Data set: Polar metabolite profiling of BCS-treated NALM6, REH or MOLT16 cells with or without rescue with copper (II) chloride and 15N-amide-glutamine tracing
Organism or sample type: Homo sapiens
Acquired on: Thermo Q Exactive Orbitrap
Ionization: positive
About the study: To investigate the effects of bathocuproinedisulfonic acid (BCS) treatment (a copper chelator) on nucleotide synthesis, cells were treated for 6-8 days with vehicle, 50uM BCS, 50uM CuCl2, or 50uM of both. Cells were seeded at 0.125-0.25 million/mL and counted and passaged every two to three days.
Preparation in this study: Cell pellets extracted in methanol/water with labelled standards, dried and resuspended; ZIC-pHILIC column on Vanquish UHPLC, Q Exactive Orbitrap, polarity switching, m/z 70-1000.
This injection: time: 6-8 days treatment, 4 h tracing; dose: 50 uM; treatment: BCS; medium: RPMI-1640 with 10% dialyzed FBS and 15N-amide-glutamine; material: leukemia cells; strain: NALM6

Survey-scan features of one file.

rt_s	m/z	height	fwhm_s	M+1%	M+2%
117	441.126	5.2e5	20	28	-
117	84.507	4.6e5	37	-	-
117	675.537	4.6e5	29	35	-
117	475.087	4.5e5	23	32	33
117	742.572	4.3e5	25	-	-
117	209.154	3.1e5	44	-	-
117	255.122	2.9e5	15	-	-
117	265.179	2.3e5	15	-	-
117	572.333	2.3e5	15	-	-
117	731.603	2.2e5	42	-	-
117	81.393	2.2e5	41	-	-
117	291.252	2.1e5	9	-	-
117	87.398	2.0e5	50	-	-
117	650.437	1.9e5	22	-	-
117	89.841	1.9e5	28	-	-
117	755.569	1.8e5	31	-	-
117	269.210	1.8e5	22	-	-
117	787.660	1.8e5	50	-	-
117	502.041	1.7e5	20	-	-
117	181.123	1.7e5	22	-	-
117	453.368	1.7e5	20	-	-
117	620.434	1.7e5	16	-	-
117	277.179	1.6e5	15	-	-
117	213.149	1.5e5	9	-	-
117	727.541	1.4e5	20	-	-
117	77.038	1.4e5	16	-	-
118	530.289	2.7e5	19	-	-
118	485.358	2.3e5	13	-	-
118	147.092	2.0e5	116	-	-
118	184.070	1.9e5	47	-	-
118	195.138	1.8e5	38	-	-
118	863.626	1.5e5	25	-	-
118	272.221	1.4e5	15	-	-
120	309.226	2.5e5	29	-	-
120	269.138	1.9e5	15	-	-
120	501.115	1.6e5	28	-	-
120	288.252	1.6e5	29	-	-
120	277.200	1.3e5	18	-	-
121	167.107	1.9e5	38	-	-
121	487.099	1.5e5	12	-	-
123	522.356	4.3e5	22	35	-
123	266.075	3.3e5	16	-	-
123	393.158	1.9e5	34	-	-
123	192.139	1.8e5	40	-	-
123	209.060	1.7e5	15	-	-
123	169.086	1.2e5	58	-	-
124	251.185	5.5e5	25	-	-
124	378.986	4.8e5	15	-	-
124	214.180	3.8e5	53	-	-
124	217.107	2.6e5	29	-	-
124	123.081	2.5e5	45	-	-
124	163.133	2.4e5	46	-	-
124	648.626	2.3e5	53	-	-
124	544.341	2.1e5	16	-	-
124	815.693	2.0e5	57	-	-
124	175.148	1.9e5	34	-	-
124	473.083	1.9e5	21	-	-
124	242.175	1.8e5	38	-	-
124	352.131	1.6e5	12	-	-
124	356.013	1.6e5	22	-	-
124	281.139	1.5e5	106	-	-
124	200.184	1.4e5	393	-	-
124	284.294	1.4e5	118	-	-
124	608.388	1.4e5	10	-	-
124	743.575	1.4e5	7	-	-
124	774.630	1.3e5	9	-	-
124	139.075	1.3e5	12	-	-
126	211.169	2.4e5	41	-	-
126	357.087	2.2e5	19	-	-
126	295.210	1.2e5	10	-	-
126	211.133	1.1e5	16	-	-
126	133.101	1.0e5	12	-	-
127	211.097	2.7e5	23	-	-
127	250.062	1.9e5	15	-	-
127	153.091	1.7e5	19	-	-
127	91.054	1.5e5	22	-	-
127	564.357	1.5e5	10	-	-
127	260.258	1.5e5	19	-	-
127	297.133	1.2e5	10	-	-
129	476.306	2.6e5	16	-	-
129	208.170	2.2e5	35	-	-
129	178.159	1.8e5	70	-	-
129	163.148	1.6e5	44	-	-
129	170.118	1.3e5	6	-	-
129	258.169	1.1e5	12	-	-
130	198.186	4.9e5	26	-	-
130	432.279	3.5e5	18	-	-
130	358.367	3.2e5	47	-	-
130	520.333	2.5e5	16	-	-
130	180.175	2.5e5	23	-	-
130	310.110	1.5e5	143	-	-
131	229.199	4.4e5	35	-	-
131	193.159	2.8e5	34	-	-
131	237.169	2.0e5	22	-	-
133	388.253	3.9e5	19	-	-
133	309.126	3.4e5	19	-	-
133	216.196	3.0e5	25	-	-
133	348.063	3.0e5	16	-	-
133	181.159	1.5e5	22	-	-
134	175.098	8.3e5	6	-	-
